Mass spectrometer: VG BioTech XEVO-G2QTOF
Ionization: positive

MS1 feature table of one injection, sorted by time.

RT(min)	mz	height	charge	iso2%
2.32	441.169	6.3e2	1	-
2.32	382.197	5.6e2	-	-
2.32	241.617	6.3e2	-	-
2.32	279.133	8.0e2	-	-
2.33	602.209	1.4e3	-	-
2.33	188.037	8.9e2	-	-
2.33	631.212	8.9e2	1	-
2.33	426.168	8.5e2	2	-
2.33	778.295	5.5e2	-	-
2.33	167.592	7.4e2	-	-
2.33	301.607	5.2e2	-	-
2.33	440.169	6.4e2	-	-
2.33	618.211	4.8e2	-	-
2.33	121.064	5.9e2	-	-
2.33	499.246	4.8e2	-	-
2.34	317.171	6.9e2	-	-
2.34	182.986	5.2e2	-	-
2.34	383.180	7.5e2	-	-
2.34	247.112	4.8e2	-	-
2.34	425.664	1.4e3	-	-
2.34	605.232	7.7e2	-	-
2.34	382.199	6.5e2	-	-
2.34	128.951	5.5e2	-	-
2.34	620.218	4.8e2	-	-
2.35	619.212	1.4e3	-	-
2.35	636.245	7.4e2	-	-
2.35	605.221	7.3e2	-	-
2.35	633.228	1.4e3	-	-
2.35	441.173	7.2e2	-	-
2.35	297.141	8.9e2	-	-
2.35	128.952	6.5e2	-	-
2.35	167.593	6.3e2	-	-
2.35	636.254	6.0e2	1	-
2.35	634.229	5.7e2	-	-
2.36	663.239	1.0e3	-	-
2.36	167.590	5.5e2	-	-
2.36	130.966	8.2e2	-	-
2.36	406.198	6.5e2	-	-
2.36	111.021	5.0e2	-	-
2.36	646.230	7.9e2	-	-
2.36	297.146	7.6e2	-	-
2.36	247.106	6.1e2	-	-
2.36	158.003	5.8e2	-	-
2.36	202.951	5.0e2	-	-
2.37	227.102	7.9e2	-	-
2.37	278.606	4.8e2	-	-
2.37	663.247	8.3e2	-	-
2.37	619.218	1.3e3	-	-
2.37	426.168	1.0e3	-	-
2.37	130.050	9.6e2	-	-
2.37	292.603	5.2e2	-	-
2.37	602.214	8.3e2	-	-
2.37	335.180	5.6e2	-	-
2.37	241.619	5.2e2	-	-
2.38	294.114	1.0e3	-	-
2.38	278.127	8.7e2	-	-
2.38	586.224	7.3e2	-	-
2.38	808.284	5.9e2	-	-
2.38	308.090	5.4e2	-	-
2.38	306.068	5.1e2	-	-
2.38	604.228	5.0e2	-	-
2.39	586.216	1.0e3	-	-
2.39	278.127	6.8e2	-	-
2.39	322.214	6.0e2	-	-
2.40	584.201	6.1e2	-	-
2.40	262.106	9.0e2	1	-
2.40	267.134	1.5e3	-	-
2.40	262.110	7.8e2	-	-
2.41	278.124	4.9e2	-	-
2.41	265.121	1.2e3	-	-
2.41	497.240	6.4e2	-	-
2.41	281.144	4.8e2	-	-
2.41	98.061	5.1e2	-	-
2.42	89.108	9.3e2	-	-
2.42	804.310	6.4e2	-	-
2.42	72.082	5.9e2	-	-
2.42	252.108	7.1e2	-	-
2.42	503.287	5.3e2	-	-
2.42	663.240	7.4e2	-	-
2.42	126.074	5.2e2	-	-
2.42	204.103	7.4e2	-	-
2.42	236.122	6.2e2	-	-
2.42	236.118	5.8e2	-	-
2.43	265.118	1.5e3	-	-
2.43	334.181	6.5e2	-	-
2.44	633.232	6.7e2	-	-
2.44	257.139	6.5e2	-	-
2.44	202.107	5.5e2	-	-
2.45	601.200	9.0e2	-	-
2.45	322.213	7.4e2	-	-
2.45	251.098	5.7e2	-	-
2.45	427.157	5.1e2	-	-
2.45	633.238	6.4e2	-	-
2.45	317.170	5.1e2	1	-
2.46	441.182	5.3e2	2	-
2.46	425.159	1.0e3	-	-
2.46	274.158	5.6e2	-	-
2.46	502.268	5.5e2	-	-
2.46	221.124	5.4e2	-	-
2.46	278.605	5.4e2	-	-
2.46	619.218	5.6e2	-	-
2.46	601.190	5.6e2	-	-
2.46	433.160	5.0e2	-	-
2.47	954.346	1.1e3	1	-
2.47	426.167	8.6e2	-	-
2.47	186.054	5.6e2	-	-
2.47	357.226	5.0e2	1	-
2.47	115.087	1.4e3	-	-
2.47	635.248	9.9e2	-	-
2.47	182.986	5.5e2	-	-
2.47	264.128	5.2e2	-	-
2.48	316.168	8.0e2	-	-
2.48	633.217	9.1e2	-	-
2.48	247.110	5.8e2	-	-
2.48	281.149	6.7e2	-	-
2.48	338.145	5.7e2	-	-
2.48	426.670	4.8e2	-	-
2.48	434.165	7.2e2	-	-
2.48	274.155	5.6e2	-	-
2.48	186.057	5.0e2	-	-
2.49	263.106	6.2e2	-	-
2.49	441.176	5.6e2	-	-
2.49	354.116	4.9e2	-	-
2.49	440.172	5.2e2	-	-
2.49	317.165	5.1e2	-	-
2.49	265.130	5.2e2	-	-
2.49	635.239	1.1e3	-	-
2.49	127.039	5.0e2	-	-
2.49	603.213	7.1e2	-	-
2.49	268.781	7.0e2	3	-
2.49	605.227	5.3e2	-	-
2.49	634.236	4.8e2	-	-
2.50	237.150	1.2e3	-	-
2.50	426.168	8.9e2	-	-
2.50	178.050	8.8e2	-	-
2.50	264.127	7.6e2	-	-
2.50	305.171	6.3e2	-	-
2.50	440.170	6.0e2	-	-
2.50	162.055	5.4e2	-	-
2.50	316.170	5.3e2	-	-
2.50	763.290	8.5e2	1	-
2.50	635.247	9.2e2	1	-
2.50	617.218	7.5e2	1	63
2.50	263.102	6.4e2	-	-
2.50	631.211	5.9e2	1	-
2.50	338.152	5.6e2	-	-
2.50	267.134	1.2e3	-	-
2.51	99.045	5.5e2	-	-
2.51	762.281	1.6e3	-	-
2.51	130.053	5.9e2	-	-
2.51	362.170	5.9e2	-	-
2.51	316.164	5.3e2	-	-
2.51	277.601	5.2e2	-	-
2.51	635.257	8.3e2	-	-
2.51	125.567	6.2e2	-	-
2.51	433.170	5.0e2	-	-
2.52	422.197	1.2e3	1	-
2.52	484.205	5.7e2	-	-
2.52	297.652	4.9e2	-	-
2.52	402.666	1.2e3	-	-
2.52	338.140	6.6e2	-	-
2.52	280.140	5.6e2	-	-
2.52	274.156	5.6e2	-	-
2.52	600.230	5.4e2	-	-
2.52	267.137	1.2e3	-	-
2.52	647.213	1.1e3	-	-
2.52	268.778	7.4e2	-	-
2.52	647.237	5.1e2	-	-
2.52	631.206	4.9e2	-	-
2.53	425.667	1.4e3	-	-
2.53	603.221	1.0e3	-	-
2.53	663.252	6.8e2	-	-
2.53	433.160	5.1e2	-	-
2.53	110.022	5.0e2	-	-
2.53	422.192	1.5e3	-	-
2.53	362.175	6.9e2	-	-
2.53	663.241	6.2e2	-	-
2.53	293.109	5.2e2	-	-
2.53	403.162	5.6e2	-	-
2.54	264.130	9.9e2	-	-
2.54	603.215	7.6e2	-	-
2.54	293.611	6.7e2	-	-
2.54	762.297	6.1e2	-	-
2.54	632.228	5.1e2	-	-
2.54	456.175	5.1e2	-	-
2.54	635.240	1.0e3	-	-
2.54	631.219	6.8e2	-	-
2.54	232.094	6.0e2	-	-
2.54	648.210	7.6e2	-	-
2.54	130.051	7.4e2	-	-
2.54	182.986	5.6e2	-	-
2.54	954.327	6.0e2	-	-
2.54	274.153	5.1e2	-	-
2.54	403.170	6.0e2	-	-
2.55	241.618	5.5e2	-	-
2.55	433.165	4.9e2	-	-
2.55	647.210	1.4e3	-	-
2.55	281.150	1.1e3	-	-
2.55	293.614	6.0e2	-	-
2.55	158.003	5.7e2	-	-
2.55	634.223	7.0e2	-	-
2.55	248.094	1.0e3	-	-
2.55	426.168	9.8e2	-	-
2.55	793.297	9.6e2	-	-
2.55	953.286	6.6e2	-	-
2.55	456.182	5.4e2	-	-
2.56	468.189	6.5e2	-	-
2.56	439.160	5.9e2	-	-
2.56	635.233	7.3e2	-	-
2.56	180.102	1.4e3	-	-
2.56	268.780	6.0e2	-	-
2.56	619.221	5.7e2	-	-
2.56	221.086	4.9e2	-	-
2.56	603.231	4.8e2	-	-
2.56	440.166	8.7e2	-	-
2.56	249.626	6.8e2	-	-
2.56	664.237	5.8e2	-	-
2.56	434.671	4.8e2	-	-
2.57	631.252	5.3e2	-	-
2.57	248.092	1.2e3	-	-
2.57	105.070	7.0e2	-	-
2.57	427.155	6.7e2	-	-
2.57	984.358	6.4e2	-	-
2.57	274.157	5.1e2	-	-
2.57	484.200	6.1e2	-	-
2.57	456.176	5.4e2	-	-
2.57	663.241	1.5e3	1	27
2.57	297.145	9.8e2	-	-
2.57	264.132	5.7e2	-	-
2.57	440.175	5.6e2	-	-
2.57	121.065	4.9e2	-	-
2.58	661.226	7.6e2	-	-
2.58	616.214	5.0e2	2	-
2.58	111.021	4.8e2	-	-
2.58	601.205	1.5e3	-	-
2.58	663.229	1.1e3	-	-
2.58	634.237	9.9e2	-	-
2.58	631.210	9.9e2	-	-
2.59	146.118	5.4e2	-	-
2.59	793.287	7.9e2	1	-
2.59	379.196	7.7e2	-	-
2.59	366.487	5.9e2	-	-
2.59	379.200	7.4e2	-	-
2.59	602.210	6.7e2	-	-
2.59	249.626	1.4e3	-	-
2.59	434.666	6.4e2	-	-
2.59	661.232	5.5e2	-	-
2.60	434.170	1.4e3	-	-
2.60	241.110	7.0e2	-	-
2.60	793.300	6.3e2	-	-
2.60	267.172	8.0e2	-	-
2.60	338.145	6.2e2	-	-
2.60	426.170	1.1e3	-	-
2.60	402.670	6.8e2	-	-
2.60	264.123	8.1e2	-	-
2.60	233.607	5.5e2	-	-
2.60	265.119	5.0e2	-	-
2.60	632.227	5.2e2	-	-
2.60	372.485	4.8e2	-	-
2.61	425.163	1.5e3	-	-
2.61	194.055	1.1e3	-	-
2.61	497.242	8.3e2	-	-
2.63	418.161	9.3e2	-	-
2.63	262.109	8.6e2	-	-
2.63	561.292	5.9e2	-	-
2.63	233.105	1.4e3	-	-
2.63	601.211	1.3e3	-	-
2.63	422.191	1.1e3	-	-
2.63	248.115	8.2e2	-	-
2.63	561.284	5.9e2	-	-
2.63	410.168	4.9e2	-	-
2.63	346.136	4.8e2	-	-
2.64	208.061	1.0e3	-	-
2.64	440.168	7.1e2	-	-
2.64	295.127	5.0e2	-	-
2.64	313.140	6.1e2	-	-
2.64	182.987	5.8e2	-	-
2.64	350.170	1.4e3	-	-
2.64	385.173	9.2e2	-	-
2.64	449.172	6.6e2	-	-
2.64	241.112	5.2e2	-	-
2.64	500.250	5.2e2	-	-
2.64	635.249	5.0e2	-	-
2.64	350.176	9.7e2	-	-
2.64	434.668	8.8e2	2	-
2.64	422.196	8.8e2	-	-
2.64	385.179	7.8e2	-	-
2.64	605.228	5.2e2	-	-
2.65	617.233	1.3e3	1	-
2.65	953.276	8.2e2	-	-
2.65	617.221	8.8e2	-	-
2.65	182.984	7.0e2	-	-
2.65	434.169	1.6e3	-	-
2.66	424.670	1.6e3	-	-
2.66	312.164	5.6e2	-	-
2.66	631.213	5.0e2	-	-
2.66	441.175	1.1e3	1	-
2.66	252.141	8.4e2	1	-
2.66	601.705	6.0e2	-	-
2.66	426.165	8.6e2	-	-
2.66	617.244	5.9e2	-	-
2.66	822.305	7.5e2	-	-
2.66	312.161	6.0e2	-	-
2.66	424.155	5.5e2	-	-
2.66	385.178	5.5e2	-	-
2.66	456.184	5.1e2	-	-
2.67	633.210	8.0e2	-	-
2.67	602.209	7.4e2	-	-
2.67	371.158	7.0e2	-	-
2.67	660.254	6.6e2	-	-
2.67	631.197	5.2e2	1	-
2.67	137.059	5.0e2	-	-
2.67	484.180	4.9e2	-	-
2.67	663.246	1.1e3	-	-
2.67	298.094	9.7e2	-	-
2.67	604.234	8.8e2	-	-
2.67	617.214	6.3e2	-	-
2.67	434.675	6.1e2	-	-
2.67	371.815	5.2e2	-	-
2.68	426.169	1.2e3	2	-
2.68	440.163	6.5e2	-	-
2.68	663.236	1.0e3	1	-
2.68	631.206	5.8e2	-	-
2.68	954.277	5.0e2	-	-
2.68	252.141	7.4e2	-	-
2.68	634.243	9.2e2	-	-
2.68	233.106	7.1e2	-	-
2.69	110.020	6.5e2	-	-
2.69	237.149	9.6e2	-	-
2.69	545.306	7.2e2	-	-
2.69	545.295	1.2e3	-	-
2.69	163.039	1.2e3	-	-
2.69	441.176	8.2e2	-	-
2.70	141.959	7.9e2	-	-
2.70	262.109	8.7e2	-	-
2.70	634.228	7.6e2	-	-
2.70	561.299	5.4e2	-	-
2.70	605.231	5.0e2	-	-
2.70	89.108	4.8e2	-	-
2.70	287.111	7.3e2	-	-
2.70	115.087	6.5e2	-	-
2.70	434.663	6.0e2	-	-
2.70	328.123	9.7e2	1	-
2.70	297.144	9.2e2	2	-
2.70	182.985	6.7e2	-	-
2.70	449.195	5.3e2	-	-
2.71	194.053	1.4e3	-	-
2.71	953.281	1.1e3	-	-
2.71	634.239	6.9e2	-	-
2.71	663.230	6.7e2	-	-
2.71	313.139	1.3e3	-	-
2.71	313.142	1.4e3	-	-
2.71	954.276	6.8e2	-	-
2.71	449.183	6.3e2	-	-
2.71	561.277	5.0e2	-	-
2.71	295.129	1.2e3	-	-
2.71	264.125	1.1e3	-	-
2.71	617.217	7.1e2	-	-
2.72	402.663	8.1e2	-	-
2.72	328.119	7.7e2	-	-
2.72	631.218	5.8e2	-	-
2.72	234.112	5.2e2	-	-
2.72	497.238	7.3e2	-	-
2.72	311.170	5.8e2	-	-
2.72	448.194	1.5e3	-	-
2.72	426.176	5.6e2	-	-
2.72	249.626	1.0e3	-	-
2.72	371.145	5.3e2	-	-
2.73	371.149	8.5e2	1	-
2.73	617.236	5.1e2	-	-
2.73	441.167	7.4e2	-	-
2.74	663.239	1.3e3	-	-
2.74	132.045	6.0e2	-	-
2.74	424.149	5.3e2	-	-
2.74	449.175	9.8e2	2	-
2.74	425.669	7.7e2	-	-
2.74	609.193	5.0e2	-	-
2.74	559.251	7.8e2	-	-
2.74	634.236	5.3e2	-	-
2.75	559.244	8.2e2	-	-
2.75	248.120	4.8e2	-	-
2.75	386.489	5.6e2	-	-
2.75	264.130	6.1e2	-	-
2.75	616.209	5.6e2	-	-
2.75	311.157	5.5e2	-	-
2.75	953.297	5.2e2	-	-
2.75	240.610	1.5e3	-	-
2.75	448.194	1.0e3	-	-
2.75	249.624	8.7e2	-	-
2.75	402.665	6.4e2	-	-
2.76	441.176	1.1e3	2	-
2.76	207.102	1.1e3	-	-
2.76	287.117	9.3e2	-	-
2.76	438.144	7.1e2	-	-
2.76	632.218	4.9e2	-	-
2.76	434.671	6.5e2	-	-
2.76	182.569	5.5e2	-	-
2.76	456.684	1.2e3	1	-
2.76	348.127	7.9e2	-	-
2.76	252.144	7.3e2	-	-
